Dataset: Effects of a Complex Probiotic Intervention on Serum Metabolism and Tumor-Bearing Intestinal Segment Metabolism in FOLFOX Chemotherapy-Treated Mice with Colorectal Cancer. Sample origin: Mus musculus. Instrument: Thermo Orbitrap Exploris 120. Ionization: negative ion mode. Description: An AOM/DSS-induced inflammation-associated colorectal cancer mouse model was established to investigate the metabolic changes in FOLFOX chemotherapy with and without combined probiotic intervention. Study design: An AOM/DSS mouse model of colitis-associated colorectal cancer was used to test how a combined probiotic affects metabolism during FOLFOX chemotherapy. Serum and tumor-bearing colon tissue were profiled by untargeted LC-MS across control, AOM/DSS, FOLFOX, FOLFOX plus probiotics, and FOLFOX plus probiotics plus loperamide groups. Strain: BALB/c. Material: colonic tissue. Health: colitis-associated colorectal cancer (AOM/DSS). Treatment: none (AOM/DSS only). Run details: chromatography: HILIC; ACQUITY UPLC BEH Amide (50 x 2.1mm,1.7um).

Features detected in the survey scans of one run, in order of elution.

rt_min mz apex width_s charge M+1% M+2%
2.49 380.060 3.7e5 3 - - -
2.49 383.035 2.8e5 3 - - -
2.49 462.063 1.9e5 3 - - -
2.49 465.038 1.6e5 3 - - -
2.49 392.228 1.1e5 5 - - -
2.49 146.045 9.5e4 3 - - -
2.50 571.287 1.1e6 3 1 31 -
2.50 272.086 1.4e5 5 - - -
2.50 269.111 9.7e4 7 - - -
2.52 134.047 1.1e6 28 - - -
2.52 160.061 8.2e5 3 - - -
2.52 267.025 2.2e5 7 - - -
2.52 302.096 2.2e5 9 - - -
2.53 212.090 8.8e5 4 1 8 -
2.53 557.308 8.3e5 3 - - -
2.53 272.098 8.2e5 5 1 16 14
2.53 221.092 6.5e5 3 - - -
2.53 292.129 5.8e5 3 - - -
2.53 288.075 5.2e5 5 1 31 -
2.53 87.045 3.9e5 3 - - -
2.53 228.063 3.8e5 4 - - -
2.53 336.061 3.6e5 4 - - -
2.53 289.103 3.4e5 3 - - -
2.53 273.065 3.3e5 5 - - -
2.53 266.041 2.8e5 7 - - -
2.53 599.498 2.6e5 5 1 40 -
2.53 226.083 2.2e5 5 - - -
2.53 349.099 2.1e5 8 - - -
2.53 215.108 2.0e5 3 - - -
2.53 436.086 1.9e5 3 - - -
2.53 370.077 1.8e5 5 - - -
2.53 280.114 1.7e5 3 - - -
2.53 203.082 1.7e5 3 - - -
2.53 321.050 1.6e5 5 - - -
2.53 213.051 1.5e5 6 - - -
2.53 227.067 1.4e5 11 - - -
2.53 85.029 1.3e5 9 - - -
2.53 306.070 1.3e5 3 - - -
2.53 272.034 1.2e5 6 - - -
2.53 368.050 1.1e5 5 - - -
2.53 215.064 1.1e5 5 - - -
2.53 343.171 1.1e5 2 - - -
2.53 138.987 1.0e5 30 - - -
2.53 170.079 9.9e4 4 - - -
2.53 172.061 9.7e4 7 - - -
2.53 158.048 9.6e4 7 - - -
2.53 485.091 9.5e4 4 - - -
2.53 275.072 9.3e4 5 - - -
2.53 240.098 9.2e4 9 - - -
2.53 82.954 9.2e4 36 - - -
2.53 231.082 9.0e4 3 - - -
2.53 270.057 9.0e4 8 - - -
2.53 131.084 8.7e4 4 - - -
2.53 242.175 8.6e4 22 - - -
2.53 443.114 8.2e4 6 - - -
2.53 303.094 7.9e4 5 - - -
2.54 203.045 1.1e6 8 1 13 -
2.54 234.998 6.0e5 3 - - -
2.54 253.946 5.5e5 3 - - -
2.54 328.980 5.3e5 3 - - -
2.54 344.954 3.2e5 3 - - -
2.54 234.986 3.1e5 4 - - -
2.54 167.020 2.7e5 32 - - -
2.54 219.080 2.4e5 3 - - -
2.54 250.972 2.2e5 3 - - -
2.54 305.055 1.9e5 8 - - -
2.54 275.117 1.7e5 5 - - -
2.54 174.977 1.7e5 3 - - -
2.54 250.963 1.6e5 3 - - -
2.54 317.001 1.5e5 3 - - -
2.54 310.984 1.4e5 3 - - -
2.54 392.987 1.1e5 3 - - -
2.54 332.975 1.1e5 3 - - -
2.54 316.988 1.1e5 3 - - -
2.54 291.094 9.7e4 5 - - -
2.54 313.959 8.4e4 3 - - -
2.55 205.065 3.4e5 3 - - -
2.55 354.101 1.8e5 6 - - -
2.55 283.255 1.4e5 17 - - -
2.55 227.128 8.7e4 5 - - -
2.56 322.076 4.6e5 3 - - -
2.56 300.105 2.5e5 3 - - -
2.56 299.121 1.1e5 7 - - -
2.57 303.080 2.4e5 3 - - -
2.57 254.220 2.0e5 130 - - -
2.57 379.065 1.3e5 3 - - -
2.57 436.103 7.9e4 7 - - -
2.58 341.109 4.2e5 3 - - -
2.58 363.091 3.0e5 3 - - -
2.58 360.116 2.5e5 3 - - -
2.58 285.093 1.7e5 3 - - -
2.58 376.091 1.7e5 3 - - -
2.59 176.092 9.8e5 3 - - -
2.59 196.001 3.2e5 10 - - -
2.59 102.027 1.6e5 33 - - -
2.59 299.185 1.1e5 3 - - -
2.59 437.162 1.0e5 3 - - -
2.59 102.056 1.0e5 6 - - -
2.59 157.994 9.6e4 35 - - -
2.59 444.208 9.5e4 3 - - -
